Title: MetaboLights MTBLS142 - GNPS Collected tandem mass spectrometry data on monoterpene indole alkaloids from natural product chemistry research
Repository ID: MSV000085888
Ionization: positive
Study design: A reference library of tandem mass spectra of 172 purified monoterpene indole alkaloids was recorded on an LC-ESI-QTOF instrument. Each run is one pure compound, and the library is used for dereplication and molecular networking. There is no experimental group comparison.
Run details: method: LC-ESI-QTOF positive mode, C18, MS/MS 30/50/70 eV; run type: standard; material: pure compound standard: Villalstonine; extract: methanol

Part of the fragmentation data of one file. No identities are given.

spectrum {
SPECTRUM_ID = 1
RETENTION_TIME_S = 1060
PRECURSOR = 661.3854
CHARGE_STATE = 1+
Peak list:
m/z: 197.1065 Int.: 100
m/z: 158.0946 Int.: 81
m/z: 144.0794 Int.: 75
m/z: 109.0642 Int.: 73
m/z: 182.0946 Int.: 64
m/z: 223.1223 Int.: 43
m/z: 194.0963 Int.: 41
m/z: 170.0943 Int.: 33
m/z: 211.1207 Int.: 31
m/z: 183.0960 Int.: 28
}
